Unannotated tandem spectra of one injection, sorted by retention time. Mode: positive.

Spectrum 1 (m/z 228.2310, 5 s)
mz[73.9940]=0.42
mz[94.9228]=0.67
mz[102.0866]=0.48
mz[112.9543]=0.31
mz[115.0409]=0.35
mz[121.8828]=0.34
mz[134.9953]=0.65
mz[141.0148]=0.29
mz[151.9912]=0.32
mz[154.8106]=0.28
mz[163.2016]=0.33
mz[165.0340]=0.35
mz[169.8568]=0.43
mz[171.9565]=0.33
mz[176.8027]=0.34
mz[177.8375]=0.31
mz[192.2171]=0.35
mz[193.1029]=0.93
mz[197.8325]=0.28
mz[210.1033]=1.00
mz[211.0470]=0.88
mz[215.9354]=0.34

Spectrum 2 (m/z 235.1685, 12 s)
mz[64.0144]=0.07
mz[108.9536]=0.07
mz[120.8427]=0.12
mz[122.8523]=0.16
mz[129.1135]=0.13
mz[140.1444]=0.06
mz[146.8093]=0.06
mz[148.9645]=0.07
mz[163.0460]=0.09
mz[165.2008]=0.14
mz[175.1747]=0.19
mz[176.2056]=0.06
mz[177.1555]=0.11
mz[179.0563]=0.44
mz[180.1445]=0.13
mz[189.0856]=0.15
mz[190.1963]=0.09
mz[191.0832]=0.09
mz[192.0459]=0.10
mz[193.0883]=0.10
mz[217.1956]=1.00
mz[232.9591]=0.11

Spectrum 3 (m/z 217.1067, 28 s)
mz[56.9180]=0.04
mz[111.1147]=0.02
mz[115.0983]=0.03
mz[129.0125]=0.24
mz[129.9077]=0.05
mz[155.0660]=1.00
mz[156.0938]=0.05
mz[157.0556]=0.17
mz[159.1414]=0.02
mz[173.0790]=0.74
mz[199.1234]=0.71
mz[199.8264]=0.07
mz[200.8670]=0.02

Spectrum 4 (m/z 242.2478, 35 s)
mz[100.0937]=0.04
mz[110.9763]=0.03
mz[118.9902]=0.04
mz[123.1262]=0.04
mz[149.1290]=0.04
mz[149.8780]=0.03
mz[156.9935]=0.05
mz[160.9454]=0.02
mz[162.8598]=0.05
mz[169.1184]=0.08
mz[182.0889]=0.03
mz[185.1394]=0.03
mz[186.8532]=0.04
mz[194.2162]=0.06
mz[198.9382]=0.07
mz[200.9566]=0.05
mz[206.1449]=0.15
mz[207.2199]=0.04
mz[224.1984]=0.50
mz[225.1568]=0.43
mz[226.1425]=0.06
mz[242.2489]=1.00

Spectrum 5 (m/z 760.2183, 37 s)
mz[221.1098]=0.12
mz[223.0530]=0.08
mz[265.1737]=0.06
mz[281.0012]=0.36
mz[281.9853]=0.21
mz[283.0781]=0.24
mz[285.1091]=0.08
mz[300.0338]=0.08
mz[301.0618]=0.06
mz[324.9250]=0.08
mz[341.1734]=0.11
mz[345.1919]=0.06
mz[355.1063]=0.08
mz[417.0991]=0.09
mz[429.1385]=0.38
mz[431.1884]=0.57
mz[503.0643]=0.28
mz[504.1738]=0.29
mz[505.1224]=1.00
mz[723.6115]=0.08
mz[724.9104]=0.06
mz[742.6744]=0.12

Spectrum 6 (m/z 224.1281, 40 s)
mz[94.1254]=0.19
mz[97.0812]=0.24
mz[98.1108]=0.29
mz[119.1320]=0.26
mz[141.0781]=0.20
mz[148.1145]=0.43
mz[162.1351]=0.22
mz[165.0442]=0.30
mz[166.9197]=0.11
mz[179.2061]=0.53
mz[179.9569]=0.12
mz[180.9986]=0.52
mz[183.1218]=0.23
mz[183.9586]=0.15
mz[188.1663]=0.20
mz[196.0855]=0.48
mz[200.8876]=0.26
mz[206.2053]=0.72
mz[207.0608]=0.25
mz[208.0350]=1.00
mz[210.1729]=0.37

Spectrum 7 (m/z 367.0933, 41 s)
mz[99.0302]=0.06
mz[122.8905]=0.05
mz[128.8773]=0.04
mz[147.1940]=0.06
mz[207.0666]=0.07
mz[233.1553]=0.10
mz[241.2124]=0.05
mz[255.2207]=0.04
mz[265.3229]=0.07
mz[267.1632]=0.09
mz[279.3062]=0.05
mz[282.9204]=0.08
mz[284.9521]=0.06
mz[307.3064]=0.04
mz[309.0052]=1.00
mz[311.0358]=0.10
mz[321.3491]=0.05
mz[323.0783]=0.04
mz[331.2246]=0.04
mz[340.0678]=0.32
mz[341.0165]=0.05
mz[349.1914]=0.45

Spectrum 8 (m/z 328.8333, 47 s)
mz[99.0780]=0.02
mz[174.9505]=0.07
mz[176.9944]=0.06
mz[181.1439]=0.03
mz[209.1773]=0.03
mz[215.1714]=0.02
mz[251.0186]=0.33
mz[252.9436]=1.00
mz[255.1486]=0.03
mz[269.2436]=0.02
mz[283.2412]=0.03
mz[284.0770]=0.03
mz[285.0094]=0.02
mz[311.0312]=0.06

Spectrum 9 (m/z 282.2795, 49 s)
mz[80.9977]=0.04
mz[111.0915]=0.04
mz[124.9931]=0.04
mz[128.1029]=0.04
mz[133.0651]=0.04
mz[137.0941]=0.04
mz[149.0375]=0.09
mz[163.0020]=0.04
mz[165.0037]=0.07
mz[177.0701]=0.04
mz[181.0894]=0.06
mz[184.0506]=0.05
mz[209.2162]=0.03
mz[212.2139]=0.12
mz[222.2450]=0.05
mz[227.0432]=0.04
mz[237.2574]=0.07
mz[240.0452]=0.07
mz[247.3007]=0.52
mz[264.2376]=0.10
mz[265.3135]=1.00
mz[266.3040]=0.03

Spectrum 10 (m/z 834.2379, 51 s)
mz[267.0242]=0.14
mz[281.0807]=0.14
mz[282.0638]=0.19
mz[283.1405]=0.23
mz[301.0671]=0.06
mz[355.1843]=1.00
mz[356.2152]=0.29
mz[357.1660]=0.94
mz[374.6655]=0.10
mz[430.2219]=0.13
mz[431.0248]=0.23
mz[503.3588]=0.15
mz[504.3537]=0.08
mz[505.1352]=0.14
mz[568.9490]=0.07
mz[649.7137]=0.06
mz[747.6959]=0.78
mz[749.1280]=0.07
mz[791.1511]=0.07
mz[811.9725]=0.26
mz[816.5886]=0.24
mz[817.3246]=0.35

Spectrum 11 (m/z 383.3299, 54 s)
mz[119.1487]=0.18
mz[157.0340]=0.09
mz[197.1027]=0.16
mz[203.1783]=0.07
mz[207.0599]=0.10
mz[219.0994]=0.07
mz[229.2323]=0.09
mz[235.2654]=0.18
mz[243.0111]=0.07
mz[248.8479]=0.11
mz[263.0085]=0.10
mz[280.0355]=0.10
mz[284.8313]=0.15
mz[298.1806]=0.07
mz[298.9318]=0.08
mz[322.9398]=0.28
mz[324.0320]=0.12
mz[325.9806]=0.08
mz[333.3690]=0.08
mz[355.4125]=0.21
mz[365.1016]=1.00
mz[366.0268]=0.27

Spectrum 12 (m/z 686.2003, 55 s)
mz[223.2102]=0.08
mz[295.1119]=0.06
mz[301.1570]=0.04
mz[324.9294]=0.04
mz[341.1206]=0.07
mz[342.0847]=0.04
mz[355.1494]=0.06
mz[356.1141]=0.12
mz[357.1074]=0.06
mz[360.0980]=0.04
mz[388.9432]=0.06
mz[429.1610]=0.37
mz[430.1734]=0.35
mz[431.2018]=1.00
mz[527.7760]=0.08
mz[601.0021]=0.07
mz[603.7037]=0.03
mz[626.1105]=0.09
mz[642.8994]=0.05
mz[653.2469]=0.06
mz[664.1226]=0.05
mz[668.0372]=0.12

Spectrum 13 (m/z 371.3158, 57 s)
mz[128.9927]=0.36
mz[147.0715]=0.22
mz[155.0133]=0.05
mz[189.1700]=0.07
mz[216.2620]=0.12
mz[221.1209]=0.07
mz[237.1579]=0.09
mz[241.0789]=0.18
mz[246.9908]=0.06
mz[259.2516]=1.00
mz[286.8564]=0.12
mz[297.9744]=0.06
mz[308.3082]=0.06
mz[313.3402]=0.12
mz[315.2312]=0.08
mz[327.1353]=0.11
mz[329.8908]=0.06
mz[346.0086]=0.12
mz[353.3012]=0.48
mz[354.2195]=0.17
mz[355.1774]=0.86
mz[356.1465]=0.09

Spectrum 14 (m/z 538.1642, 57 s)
mz[125.0969]=0.03
mz[207.2020]=0.05
mz[257.0038]=0.03
mz[281.0884]=0.16
mz[282.2410]=0.07
mz[283.0959]=0.24
mz[301.2331]=0.05
mz[347.2630]=0.03
mz[377.9200]=0.03
mz[378.9647]=0.04
mz[439.2935]=0.02
mz[456.0363]=0.03
mz[464.4702]=0.04
mz[475.0086]=0.04
mz[481.1577]=0.06
mz[494.2502]=0.07
mz[495.2772]=0.06
mz[505.2783]=0.26
mz[517.0210]=0.04
mz[520.0607]=0.18
mz[521.1610]=1.00
mz[522.0833]=0.04

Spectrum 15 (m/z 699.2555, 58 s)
mz[206.9782]=0.17
mz[221.1205]=0.55
mz[222.0986]=0.15
mz[265.1785]=0.15
mz[281.9272]=0.23
mz[295.1611]=0.81
mz[369.1595]=0.15
mz[370.2781]=0.41
mz[443.2018]=0.20
mz[444.1080]=0.28
mz[517.4913]=0.22
mz[559.1187]=0.30
mz[570.0008]=0.14
mz[614.3633]=0.42
mz[615.8721]=0.13
mz[639.0461]=0.17
mz[640.5533]=0.14
mz[653.8660]=0.13
mz[655.4313]=0.18
mz[673.1899]=0.14
mz[680.9025]=0.71
mz[682.1942]=1.00

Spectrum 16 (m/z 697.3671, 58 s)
mz[301.1642]=0.07
mz[307.0347]=0.09
mz[323.3299]=0.31
mz[403.1338]=0.19
mz[425.5004]=0.12
mz[435.2452]=0.27
mz[438.1155]=0.30
mz[473.8406]=0.07
mz[512.7404]=0.08
mz[546.8597]=0.23
mz[557.2409]=0.09
mz[567.4532]=0.12
mz[597.2792]=0.09
mz[599.4310]=0.26
mz[611.7809]=0.11
mz[623.4677]=0.10
mz[638.2566]=0.09
mz[644.7571]=0.09
mz[653.8482]=0.16
mz[654.9030]=0.15
mz[666.4987]=0.08
mz[680.3298]=1.00

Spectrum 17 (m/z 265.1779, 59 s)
mz[67.0689]=0.02
mz[107.9521]=0.03
mz[111.1003]=0.04
mz[118.9246]=0.04
mz[125.1381]=0.02
mz[131.0310]=0.06
mz[135.0721]=0.03
mz[165.1514]=0.02
mz[169.1872]=0.03
mz[191.1019]=0.05
mz[205.2127]=0.06
mz[206.1090]=1.00
mz[207.0417]=0.15
mz[217.0124]=0.07
mz[220.9203]=0.02
mz[222.1006]=0.02
mz[224.8330]=0.04
mz[229.2495]=0.05
mz[231.2796]=0.02
mz[247.0204]=0.54
mz[248.1618]=0.11
mz[249.1684]=0.04

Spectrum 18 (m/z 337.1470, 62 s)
mz[127.0799]=0.42
mz[165.0079]=0.21
mz[201.2476]=0.43
mz[217.1852]=0.15
mz[235.2783]=0.16
mz[239.9718]=0.42
mz[251.1955]=0.17
mz[255.0893]=0.16
mz[277.2292]=0.78
mz[279.1530]=0.53
mz[279.9537]=0.31
mz[291.3595]=0.62
mz[292.9632]=1.00
mz[295.2402]=0.57
mz[310.9809]=0.37
mz[315.1732]=0.34
mz[321.1179]=0.48

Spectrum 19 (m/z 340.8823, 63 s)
mz[83.0931]=0.05
mz[97.0557]=0.06
mz[108.9869]=0.13
mz[133.0992]=0.04
mz[138.9390]=0.08
mz[145.0859]=0.05
mz[165.0074]=0.16
mz[173.0278]=0.07
mz[173.9937]=0.08
mz[180.8846]=0.22
mz[206.9022]=0.07
mz[210.9916]=0.04
mz[213.0146]=0.10
mz[239.1523]=0.06
mz[280.8344]=0.06
mz[281.8620]=0.08
mz[283.2110]=0.26
mz[301.0035]=0.06
mz[305.1151]=0.07
mz[323.0163]=1.00
mz[324.8534]=0.29
mz[326.1205]=0.21

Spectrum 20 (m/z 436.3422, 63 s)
mz[195.2122]=0.25
mz[211.0157]=0.09
mz[232.2416]=0.09
mz[278.9866]=0.08
mz[295.2582]=0.15
mz[306.0277]=0.20
mz[322.8590]=0.18
mz[323.9346]=0.31
mz[325.1190]=0.07
mz[338.7690]=0.15
mz[350.8947]=0.28
mz[356.9035]=0.15
mz[365.0200]=0.08
mz[377.0686]=0.25
mz[390.7840]=0.35
mz[393.1270]=0.18
mz[396.1307]=0.10
mz[400.8703]=0.15
mz[409.1611]=0.08
mz[417.0939]=0.12
mz[419.1626]=1.00
mz[432.2959]=0.08

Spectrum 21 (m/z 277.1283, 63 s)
mz[156.9151]=0.23
mz[159.1205]=0.21
mz[161.0015]=0.13
mz[163.1874]=0.06
mz[171.0851]=0.08
mz[181.1949]=0.07
mz[195.0199]=0.19
mz[201.0407]=0.14
mz[203.1335]=0.59
mz[209.0459]=0.08
mz[214.1562]=0.06
mz[217.1702]=0.12
mz[219.1743]=0.21
mz[221.0228]=0.09
mz[233.0198]=0.07
mz[235.1739]=0.14
mz[240.9302]=0.08
mz[248.0347]=0.14
mz[249.1515]=0.12
mz[250.2185]=0.19
mz[259.0560]=1.00
mz[260.1677]=0.06

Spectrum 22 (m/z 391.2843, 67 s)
mz[113.0233]=0.28
mz[148.8786]=1.00
mz[166.9226]=0.20
mz[261.1909]=0.14
mz[279.0616]=0.79
mz[306.9298]=0.02
mz[328.9128]=0.04
mz[346.3748]=0.05
mz[347.1180]=0.03
mz[373.2703]=0.07
mz[374.0515]=0.03

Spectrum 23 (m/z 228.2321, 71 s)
mz[83.8985]=0.16
mz[88.0189]=0.64
mz[100.1394]=0.25
mz[112.1341]=0.41
mz[128.9540]=0.98
mz[137.1403]=0.32
mz[153.1104]=0.43
mz[165.0190]=0.71
mz[169.1833]=1.00
mz[170.9641]=0.72
mz[183.1441]=0.60
mz[184.8972]=0.62
mz[192.0214]=0.41

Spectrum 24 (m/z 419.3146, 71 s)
mz[71.0883]=0.12
mz[117.0995]=0.16
mz[127.0141]=0.73
mz[148.9024]=0.18
mz[249.1549]=0.13
mz[271.7339]=0.21
mz[273.0652]=0.14
mz[275.0919]=0.63
mz[289.3141]=0.18
mz[300.8797]=0.11
mz[314.3798]=0.20
mz[328.7994]=0.32
mz[334.9244]=0.23
mz[345.2206]=0.16
mz[357.1643]=0.12
mz[359.1667]=0.60
mz[360.2806]=0.11
mz[374.3214]=0.12
mz[377.1030]=0.18
mz[388.7069]=0.33
mz[400.9000]=1.00
mz[402.4027]=0.31

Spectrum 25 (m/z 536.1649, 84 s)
mz[105.1335]=0.05
mz[147.0648]=0.09
mz[149.0445]=0.49
mz[221.0836]=0.09
mz[223.0636]=0.07
mz[243.7504]=0.06
mz[267.3132]=0.05
mz[281.0509]=1.00
mz[285.1655]=0.05
mz[299.0610]=0.65
mz[341.0141]=0.19
mz[344.9767]=0.17
mz[415.0348]=0.52

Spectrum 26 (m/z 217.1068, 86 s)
mz[83.0822]=0.05
mz[111.0169]=0.09
mz[129.1021]=0.03
mz[131.0865]=0.05
mz[155.0142]=0.57
mz[157.1816]=0.08
mz[157.9726]=0.04
mz[171.0115]=0.02
mz[172.0402]=0.05
mz[173.0461]=0.62
mz[175.1661]=0.07
mz[189.0511]=0.03
mz[199.1040]=1.00
mz[200.0862]=0.17

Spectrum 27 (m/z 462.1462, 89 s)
mz[113.1066]=0.03
mz[341.9558]=0.03
mz[343.8608]=0.02
mz[364.2181]=0.02
mz[376.8675]=0.03
mz[401.4199]=0.06
mz[403.1107]=0.04
mz[418.1882]=0.03
mz[419.0569]=0.05
mz[419.9496]=0.02
mz[443.2133]=0.04
mz[444.5173]=0.17
mz[445.2234]=1.00

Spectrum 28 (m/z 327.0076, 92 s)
mz[104.9953]=0.03
mz[111.0496]=0.02
mz[133.0224]=0.02
mz[175.0192]=0.08
mz[177.0747]=0.02
mz[179.0529]=0.02
mz[205.0363]=0.03
mz[206.9899]=0.04
mz[239.9751]=0.02
mz[250.9412]=1.00
mz[252.9612]=0.02
mz[267.0508]=0.15
mz[268.2042]=0.04
mz[269.0718]=0.03
mz[283.8064]=0.04
mz[285.2437]=0.03
mz[309.1993]=0.20

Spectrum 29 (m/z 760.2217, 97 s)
mz[281.0118]=0.69
mz[282.1421]=0.21
mz[283.0938]=0.80
mz[299.0562]=0.29
mz[299.9323]=0.11
mz[301.0983]=0.18
mz[355.0790]=0.18
mz[356.1666]=0.10
mz[357.0452]=0.33
mz[415.1163]=0.19
mz[416.2074]=0.14
mz[429.0748]=0.29
mz[430.1302]=0.24
mz[431.2088]=0.75
mz[487.4385]=0.12
mz[503.2170]=0.36
mz[504.2023]=0.35
mz[505.1500]=1.00
mz[611.4420]=0.10
mz[662.1266]=0.09
mz[729.3041]=0.11
mz[742.9525]=0.16

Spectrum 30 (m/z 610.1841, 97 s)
mz[103.0714]=0.05
mz[121.0042]=0.07
mz[221.0849]=0.22
mz[266.9992]=0.13
mz[281.0515]=0.21
mz[285.0094]=0.28
mz[289.9366]=0.06
mz[299.0583]=0.10
mz[355.0695]=1.00
mz[400.9840]=0.16
mz[517.5381]=0.06
mz[573.3430]=0.08

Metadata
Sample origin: Homo sapiens
Acquired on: LTQ Orbitrap Velos
Material: Calu-3 2B4 cells
Treatment: MERS-CoV delta35 mutant infection
Method: lipidomics, positive mode
Time: 3 hours
Study: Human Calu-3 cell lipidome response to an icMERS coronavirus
